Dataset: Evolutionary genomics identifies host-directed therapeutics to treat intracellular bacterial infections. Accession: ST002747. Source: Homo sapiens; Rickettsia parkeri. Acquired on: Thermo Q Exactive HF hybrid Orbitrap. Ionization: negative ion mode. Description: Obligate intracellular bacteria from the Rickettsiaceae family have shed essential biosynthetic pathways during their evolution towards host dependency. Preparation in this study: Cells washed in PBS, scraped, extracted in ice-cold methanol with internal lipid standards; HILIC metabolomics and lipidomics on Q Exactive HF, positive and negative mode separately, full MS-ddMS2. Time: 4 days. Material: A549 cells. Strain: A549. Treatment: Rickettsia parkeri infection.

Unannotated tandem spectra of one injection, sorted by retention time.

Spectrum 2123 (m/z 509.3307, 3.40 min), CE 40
61.9871	42.6
79.9560	84.3
113.8779	16.4
175.1527	18.8
243.0342	21.1
300.6735	16.7
301.7615	13.8
301.8046	23.0
461.4082	16.8
509.3305	100.0

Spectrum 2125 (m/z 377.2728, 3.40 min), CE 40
55.4434	42.0
76.5235	44.5
77.9464	43.3
148.2077	46.3
301.7850	100.0
342.6144	49.0
345.2250	49.2

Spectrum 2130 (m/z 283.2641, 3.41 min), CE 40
283.1909	0.5
283.2640	100.0
283.3367	0.5

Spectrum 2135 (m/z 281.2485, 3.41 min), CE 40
244.8322	0.5
281.2484	100.0

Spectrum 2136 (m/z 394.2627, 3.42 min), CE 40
59.0127	14.0
61.4925	5.9
61.9870	100.0
70.8585	6.9
75.1500	6.4
85.3388	6.4
97.5899	6.3
271.3469	6.7
301.7896	11.8

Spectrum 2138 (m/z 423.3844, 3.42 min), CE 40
57.0530	4.6
74.0264	4.7
282.8142	5.2
296.3687	5.3
301.8019	6.8
348.8256	6.1
382.9476	6.1
423.3833	100.0

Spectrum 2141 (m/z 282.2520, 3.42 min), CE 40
87.1463	2.1
98.7763	2.2
110.9744	2.0
178.3092	1.9
204.0937	2.2
282.2516	100.0

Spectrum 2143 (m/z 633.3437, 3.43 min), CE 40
61.9871	100.0
95.8976	7.5
132.0107	7.3
196.1276	6.7
301.7734	6.9
355.3746	7.7

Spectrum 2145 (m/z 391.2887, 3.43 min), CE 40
59.0125	100.0
331.2668	2.1

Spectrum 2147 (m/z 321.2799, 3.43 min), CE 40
96.9590	1.9
197.0017	2.0
301.8067	5.3
321.2791	100.0

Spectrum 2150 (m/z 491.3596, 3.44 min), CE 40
62.0004	31.5
163.1697	34.0
301.7810	100.0
420.4581	33.5

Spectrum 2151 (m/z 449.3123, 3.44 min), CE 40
111.0276	49.1
152.9951	65.5
210.8271	50.0
301.7816	100.0
321.3525	47.0

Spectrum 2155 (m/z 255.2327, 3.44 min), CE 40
255.2326	100.0
255.2959	0.9

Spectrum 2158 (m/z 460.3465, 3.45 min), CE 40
79.9565	23.1
80.9638	8.8
237.0439	7.7
301.7887	12.6
460.3470	100.0

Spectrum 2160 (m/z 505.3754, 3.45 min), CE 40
54.8242	5.1
59.0125	100.0
69.6010	4.8
72.6294	4.5
73.3683	5.3
77.6366	4.5
80.2621	4.8
136.7023	4.7
301.7779	8.8
336.1995	5.1

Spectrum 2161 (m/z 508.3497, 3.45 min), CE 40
61.9869	100.0
174.9113	19.3
186.9799	21.7
231.0953	17.0
258.2997	18.8
301.8040	26.1

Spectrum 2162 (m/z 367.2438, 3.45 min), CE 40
55.0548	32.1
301.7666	40.2
301.8080	100.0
310.2834	29.0

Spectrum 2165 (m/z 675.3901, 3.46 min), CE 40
61.9870	100.0
67.0842	4.2
182.7872	4.5
260.2295	4.1
271.1319	3.8
301.7863	5.8
597.5212	3.9
602.4636	3.8

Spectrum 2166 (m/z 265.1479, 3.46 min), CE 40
79.9565	3.6
96.9589	100.0
97.8919	3.1
150.8448	3.7
265.1475	86.5

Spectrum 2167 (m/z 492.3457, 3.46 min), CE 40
50.9401	2.4
63.9450	2.7
78.9577	93.6
122.0002	3.8
140.0108	22.7
196.0374	25.7
295.2993	18.8
301.7935	7.6
406.1810	2.8
492.3458	100.0

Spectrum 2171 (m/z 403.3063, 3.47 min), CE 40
73.1053	34.4
86.8931	31.3
176.9198	37.0
180.2135	35.9
288.3547	40.8
301.7758	100.0
301.8174	59.2
324.7286	40.5
403.3085	89.0

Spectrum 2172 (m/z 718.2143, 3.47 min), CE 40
60.8891	4.2
61.9872	5.0
215.2348	4.4
283.2641	100.0
283.2992	6.3
301.7881	14.9
311.9765	6.6
354.0897	4.7
426.4870	4.2
608.2473	72.1

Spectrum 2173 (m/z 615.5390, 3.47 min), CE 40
144.9719	2.7
205.0854	3.0
223.1428	2.6
283.2637	100.0

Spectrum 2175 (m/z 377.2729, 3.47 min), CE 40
90.9564	84.8
167.8565	92.6
212.1233	82.2
214.2248	82.2
301.7981	100.0

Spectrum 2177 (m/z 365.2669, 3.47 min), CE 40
59.0125	19.1
283.2640	100.0
321.3170	2.2
365.2663	31.4

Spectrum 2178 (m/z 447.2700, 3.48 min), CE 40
59.0125	57.3
79.9268	7.2
141.0159	27.5
150.0673	9.4
189.1004	6.7
283.2641	100.0
301.8051	9.7
348.8525	6.3
365.2657	71.1
420.2290	7.2

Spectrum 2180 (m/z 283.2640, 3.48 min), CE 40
283.1877	1.0
283.2639	100.0

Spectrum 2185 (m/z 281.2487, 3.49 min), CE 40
260.7150	0.5
281.2484	100.0

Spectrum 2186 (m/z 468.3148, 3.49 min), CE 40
61.9873	2.9
92.0279	2.0
283.2640	100.0
301.8010	5.7

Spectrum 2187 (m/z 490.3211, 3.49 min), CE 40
121.9541	87.5
124.0065	15.5
301.7721	10.1
301.8066	10.4
339.3269	100.0
376.0662	7.8

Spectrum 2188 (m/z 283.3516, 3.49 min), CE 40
283.1878	1.1
283.2640	100.0

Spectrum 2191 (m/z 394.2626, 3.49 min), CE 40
59.0127	9.1
61.9870	100.0
69.9982	3.1
226.1235	3.8
301.7790	4.9

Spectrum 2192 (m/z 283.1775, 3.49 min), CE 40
283.2639	100.0
283.3368	1.0

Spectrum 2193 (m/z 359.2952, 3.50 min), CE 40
59.0125	7.1
62.2338	3.2
72.1449	3.2
79.2562	2.6
84.3747	2.2
102.8449	2.8
142.3821	2.4
301.8027	3.3
359.2953	100.0

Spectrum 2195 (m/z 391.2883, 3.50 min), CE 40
59.0125	100.0
331.2689	2.6

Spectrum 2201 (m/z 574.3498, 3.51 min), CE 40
78.9578	65.5
96.9013	5.1
196.0384	26.1
301.8029	17.9
476.4578	5.6
492.3461	100.0
547.5037	5.5

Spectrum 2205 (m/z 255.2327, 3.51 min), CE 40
63.8099	1.0
255.2326	100.0

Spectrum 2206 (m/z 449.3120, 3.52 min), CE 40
71.0472	43.5
129.9879	48.6
187.0527	57.7
301.7890	100.0

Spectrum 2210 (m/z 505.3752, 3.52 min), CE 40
59.0125	100.0
301.7760	8.7
301.8177	4.8
331.2671	2.5
445.3524	7.9
477.1307	3.6

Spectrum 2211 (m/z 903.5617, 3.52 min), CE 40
78.9578	57.4
131.0510	10.7
152.9946	16.2
241.0114	26.0
298.3528	10.7
299.2587	53.6
301.7820	11.8
305.2485	32.2
752.5963	11.0
903.5581	100.0

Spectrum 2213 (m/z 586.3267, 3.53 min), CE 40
61.9871	100.0
69.0456	11.3
92.9256	11.5
301.7879	18.9
343.2947	11.8
442.4553	15.1

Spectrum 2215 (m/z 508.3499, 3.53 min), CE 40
61.9871	100.0
301.7717	28.7
301.8083	29.0
342.1614	14.8
365.9999	17.5
402.2223	14.8

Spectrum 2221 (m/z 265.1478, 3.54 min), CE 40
96.9588	100.0
121.8839	3.5
243.0606	3.4
265.1480	99.3

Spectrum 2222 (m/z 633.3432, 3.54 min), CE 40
61.9628	5.6
61.9870	100.0
256.2790	5.1
287.7225	5.7
301.7966	10.9
392.6746	6.1

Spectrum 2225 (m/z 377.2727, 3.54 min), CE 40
74.0579	41.9
215.2421	52.4
301.7749	100.0
301.8141	80.4

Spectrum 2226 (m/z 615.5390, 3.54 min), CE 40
61.9874	10.7
96.9220	10.5
175.0788	10.7
245.7963	9.1
283.2632	100.0
283.2882	8.9
301.8031	21.8
496.2882	12.1

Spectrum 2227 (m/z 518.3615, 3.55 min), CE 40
61.9511	14.5
78.9579	82.8
196.0368	29.4
247.9657	15.2
301.7888	32.6
481.3344	18.8
518.3610	100.0

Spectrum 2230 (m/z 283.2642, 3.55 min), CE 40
283.2641	100.0

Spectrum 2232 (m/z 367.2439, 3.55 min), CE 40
50.9882	32.7
66.0748	41.5
149.9032	38.2
301.7720	72.5
301.8123	100.0

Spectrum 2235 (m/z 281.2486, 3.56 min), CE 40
70.3104	1.1
281.2484	100.0

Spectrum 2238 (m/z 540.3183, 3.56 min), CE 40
61.9871	41.8
104.8694	29.3
124.8930	29.3
158.9868	31.8
191.9490	28.3
301.7867	48.9
339.3274	100.0

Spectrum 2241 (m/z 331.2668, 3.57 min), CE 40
59.9663	5.3
76.9689	6.5
295.2469	12.3
301.8004	17.9
313.2578	19.4
331.2671	100.0

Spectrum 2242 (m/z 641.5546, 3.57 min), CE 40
61.9874	6.4
107.6580	5.6
191.4564	5.8
301.7916	16.7
309.2798	100.0

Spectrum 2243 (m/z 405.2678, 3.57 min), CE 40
59.0125	30.5
88.0962	21.8
301.7983	34.6
309.2795	100.0
309.9662	18.4

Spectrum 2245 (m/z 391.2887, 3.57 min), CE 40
59.0125	100.0
309.2796	15.7

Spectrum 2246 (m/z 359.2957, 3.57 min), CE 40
59.0126	4.3
132.9044	1.7
193.8328	1.5
217.9085	1.8
217.9301	1.8
301.7887	2.6
315.3048	3.8
330.6715	1.7
359.2955	100.0

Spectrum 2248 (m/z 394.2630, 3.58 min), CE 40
61.9870	100.0
130.9170	4.3
274.0857	5.6
301.7867	6.4
372.6897	5.2

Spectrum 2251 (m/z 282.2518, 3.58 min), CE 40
191.9205	2.2
282.2518	100.0

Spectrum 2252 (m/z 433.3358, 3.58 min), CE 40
59.0126	100.0
82.1078	22.7
268.9790	15.5
301.7871	17.5

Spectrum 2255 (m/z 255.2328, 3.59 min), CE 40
154.9462	0.9
255.2326	100.0

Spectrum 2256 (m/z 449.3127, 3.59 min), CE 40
78.0977	24.8
281.2397	25.5
301.8008	100.0
407.1038	26.0

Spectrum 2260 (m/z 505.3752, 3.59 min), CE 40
53.9130	3.7
59.0125	100.0
89.9516	4.4
301.7895	9.3
445.3521	5.7

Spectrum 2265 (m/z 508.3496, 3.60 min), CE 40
51.5409	11.9
61.9871	100.0
68.8443	11.4
106.3310	12.8
288.7038	13.0
301.7831	18.7

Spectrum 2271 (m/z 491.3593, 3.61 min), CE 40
52.5447	43.7
117.3093	43.5
301.7768	100.0

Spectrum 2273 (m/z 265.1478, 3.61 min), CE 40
57.9345	3.7
62.9475	3.5
96.9589	99.1
265.1479	100.0

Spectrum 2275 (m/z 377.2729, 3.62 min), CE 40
200.0195	31.6
301.7697	35.3
301.8052	81.4
309.2797	100.0

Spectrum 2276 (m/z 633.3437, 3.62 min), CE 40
58.9230	5.7
61.9871	100.0
123.8750	7.0
214.8723	6.2
301.7647	7.7
301.8009	24.9
369.2757	6.1

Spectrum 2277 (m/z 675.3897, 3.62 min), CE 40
54.9724	4.3
61.9871	100.0
92.0886	4.8
94.9127	5.4
175.9617	4.5
301.8080	19.8
345.7438	5.5
391.3969	4.4
583.1745	5.1

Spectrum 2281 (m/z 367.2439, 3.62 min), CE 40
69.9343	21.6
216.9043	23.8
270.0995	22.4
301.7778	100.0

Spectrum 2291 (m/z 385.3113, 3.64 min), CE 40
90.0261	2.8
94.1127	3.0
273.9077	3.1
301.7965	18.5
342.9026	3.3
385.3112	100.0

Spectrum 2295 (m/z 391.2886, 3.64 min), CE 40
59.0126	100.0
331.2681	2.7

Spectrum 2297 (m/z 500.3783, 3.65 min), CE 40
79.9563	21.8
106.9798	8.6
146.0740	2.9
215.2473	3.4
238.2100	3.6
301.7744	7.6
354.2028	3.4
429.0457	3.2
500.3776	100.0

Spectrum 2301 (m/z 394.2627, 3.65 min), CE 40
59.3112	12.8
61.9870	100.0
94.6458	17.1
107.1478	14.0
266.4442	14.5
301.8046	68.7

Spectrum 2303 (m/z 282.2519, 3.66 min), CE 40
53.3618	2.5
65.6341	2.2
69.5001	2.4
74.6716	2.5
107.4622	3.1
146.2146	2.3
165.3238	2.3
205.5967	2.6
234.5099	2.5
282.2520	100.0

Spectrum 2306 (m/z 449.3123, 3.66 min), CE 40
68.9829	29.9
262.8813	27.3
297.2729	31.1
301.7776	100.0
327.3301	34.7

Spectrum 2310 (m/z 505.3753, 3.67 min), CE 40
59.0125	100.0
248.9989	2.3
301.7859	3.7
331.2738	2.5
445.3537	7.1

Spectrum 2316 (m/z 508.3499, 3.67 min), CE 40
59.0126	38.3
61.9870	100.0
198.1742	22.8
234.8195	20.7
249.9309	22.5
301.7767	95.7
301.8179	38.5
341.9660	23.6
351.7091	22.1

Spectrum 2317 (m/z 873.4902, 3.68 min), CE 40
253.2177	100.0
301.8020	19.3
327.2337	54.3
791.4858	53.0
866.0204	17.4

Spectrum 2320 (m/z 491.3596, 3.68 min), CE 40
58.9045	61.6
188.1983	70.2
301.7843	100.0
444.1291	70.1

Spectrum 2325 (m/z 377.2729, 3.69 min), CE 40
58.9390	56.7
60.9820	67.9
301.7857	100.0
348.9846	72.9

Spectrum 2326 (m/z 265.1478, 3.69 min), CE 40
96.9589	100.0
104.8553	3.4
190.8269	3.3
265.1480	93.9

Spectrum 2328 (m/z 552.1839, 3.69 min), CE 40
71.0979	6.1
227.2014	100.0
366.1462	6.8
552.1842	29.3

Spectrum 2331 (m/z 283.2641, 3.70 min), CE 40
97.0168	0.5
283.2642	100.0

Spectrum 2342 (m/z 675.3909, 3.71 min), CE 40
54.0496	4.1
61.9870	100.0
74.9238	3.9
98.9966	4.0
182.8658	4.5
257.2667	3.9
265.0444	4.4
301.7802	9.4
301.8155	4.2
471.9148	3.9

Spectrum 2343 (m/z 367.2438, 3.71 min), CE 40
56.0640	45.7
219.0221	47.6
301.7915	100.0

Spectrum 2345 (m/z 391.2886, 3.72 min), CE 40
59.0125	100.0

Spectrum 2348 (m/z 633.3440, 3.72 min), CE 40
61.9870	100.0
178.9366	6.7
261.9581	6.4
301.8024	7.9
341.1541	6.7
540.5281	6.5

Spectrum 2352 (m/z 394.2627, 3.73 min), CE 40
61.9871	100.0
63.0511	9.3
102.8694	9.9
155.0169	9.5
195.7792	10.0
248.7924	10.6
301.7753	49.7
347.1687	11.2

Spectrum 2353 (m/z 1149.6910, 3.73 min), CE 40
87.0075	23.4
290.0875	45.1
301.8006	10.6
433.3707	7.2
1149.6881	100.0

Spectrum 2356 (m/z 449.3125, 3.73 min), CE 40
94.0629	60.2
249.9333	76.2
301.7980	100.0

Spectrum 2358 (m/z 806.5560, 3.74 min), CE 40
59.0127	29.9
78.9577	22.7
85.0648	19.7
206.7855	21.7
253.2167	100.0
271.2268	19.7
301.7958	28.6
537.9023	18.8
567.0811	19.4
732.5226	59.5

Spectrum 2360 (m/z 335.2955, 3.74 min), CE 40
58.5766	1.0
83.8222	1.6
83.8271	1.1
162.8402	1.0
301.8096	1.7
335.2953	100.0

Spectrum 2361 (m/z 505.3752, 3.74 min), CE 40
59.0125	100.0
86.0276	3.0
127.9616	2.8
139.0567	2.9
176.8993	3.5
183.1286	3.4
301.7979	13.3
445.3548	8.9
492.4048	3.4

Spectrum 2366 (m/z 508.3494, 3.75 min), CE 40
52.0833	13.0
61.9870	100.0
301.8077	52.3
352.4181	15.6
386.9464	16.2

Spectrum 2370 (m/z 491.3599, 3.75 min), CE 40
59.8231	62.0
60.4252	74.8
63.1546	71.1
67.7262	61.9
103.7303	75.2
187.5895	81.5
293.5841	73.7
301.7792	100.0
340.5943	84.0
441.9521	75.5

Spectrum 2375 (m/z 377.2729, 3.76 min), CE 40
70.0333	71.0
115.9737	60.9
301.7869	100.0

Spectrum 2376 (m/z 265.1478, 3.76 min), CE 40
96.9587	100.0
152.9307	3.8
265.1475	98.9

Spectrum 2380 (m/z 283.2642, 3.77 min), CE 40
283.1888	1.1
283.2641	100.0

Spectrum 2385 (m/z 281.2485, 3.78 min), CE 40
281.2484	100.0

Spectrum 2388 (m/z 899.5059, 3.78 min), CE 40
78.9579	30.2
130.9203	16.7
279.2332	100.0
301.7909	26.6
327.2341	56.5
757.2330	15.5
817.5032	74.9

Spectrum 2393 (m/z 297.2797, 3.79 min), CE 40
183.0111	9.1
297.2792	100.0

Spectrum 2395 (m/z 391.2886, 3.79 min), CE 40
59.0126	100.0
331.2664	2.4

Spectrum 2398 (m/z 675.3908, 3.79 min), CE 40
61.9870	100.0
109.0315	3.9
189.2184	4.4
242.0480	4.3
301.7859	7.7
562.9948	4.4
654.5493	3.8

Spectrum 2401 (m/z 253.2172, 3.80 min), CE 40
231.1926	1.4
253.2171	100.0

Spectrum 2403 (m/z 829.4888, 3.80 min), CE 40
61.9872	26.7
78.9577	63.5
138.0974	28.0
152.9956	35.7
201.2127	28.1
253.2163	53.8
291.2326	72.6
301.7953	50.1
604.7719	34.9
829.4903	100.0

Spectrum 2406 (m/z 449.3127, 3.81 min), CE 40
78.9842	40.2
253.2171	73.8
281.2495	100.0
301.7916	79.5

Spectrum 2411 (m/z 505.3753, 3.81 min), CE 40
57.7189	3.5
59.0125	100.0
76.6321	2.9
87.7663	2.6
301.7900	12.8
445.3548	8.5

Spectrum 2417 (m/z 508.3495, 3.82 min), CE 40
61.9870	100.0
69.9895	22.0
78.9582	23.1
83.0707	17.0
86.9690	17.4
301.7835	32.6
400.3174	19.4
438.3903	16.8

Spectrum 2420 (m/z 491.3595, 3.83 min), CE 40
57.5062	31.7
60.9732	36.9
65.6685	34.6
112.3080	30.1
259.5825	35.5
287.4085	31.9
301.7994	100.0
323.4913	37.0
364.5184	34.2
413.2158	33.3

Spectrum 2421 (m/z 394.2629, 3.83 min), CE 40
61.9870	100.0
130.1270	17.2
209.2151	14.6
298.1766	15.1
301.7883	26.6

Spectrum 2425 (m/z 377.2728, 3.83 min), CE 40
50.7898	67.0
66.3311	80.0
70.7340	71.2
88.4606	67.1
109.6749	72.6
118.1857	65.0
301.7890	100.0

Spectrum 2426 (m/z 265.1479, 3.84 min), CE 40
96.9589	100.0
144.8953	2.9
265.1477	88.4

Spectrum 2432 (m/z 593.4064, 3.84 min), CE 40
52.4932	42.4
56.7930	45.1
62.5394	39.7
65.6780	46.5
108.9013	45.0
140.4183	47.1
165.2302	45.0
301.7710	100.0
397.5864	46.6
542.5443	49.6

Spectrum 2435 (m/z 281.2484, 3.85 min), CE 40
70.3104	1.1
281.2484	100.0

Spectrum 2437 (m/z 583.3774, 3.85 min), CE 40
142.1870	28.5
169.0895	27.3
301.7931	100.0
397.2594	29.7
436.4371	25.7

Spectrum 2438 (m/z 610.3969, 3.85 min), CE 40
61.9870	100.0
77.0116	6.4
98.9157	5.6
131.0815	5.2
301.7926	9.2
302.3033	5.3
308.1114	5.3

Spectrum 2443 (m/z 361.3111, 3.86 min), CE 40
54.9938	1.8
85.8829	1.9
142.1832	1.9
170.9696	1.7
294.1201	2.3
301.7893	3.4
361.3109	100.0

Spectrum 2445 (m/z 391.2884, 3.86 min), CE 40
59.0125	100.0
301.7949	2.4
331.2670	2.4
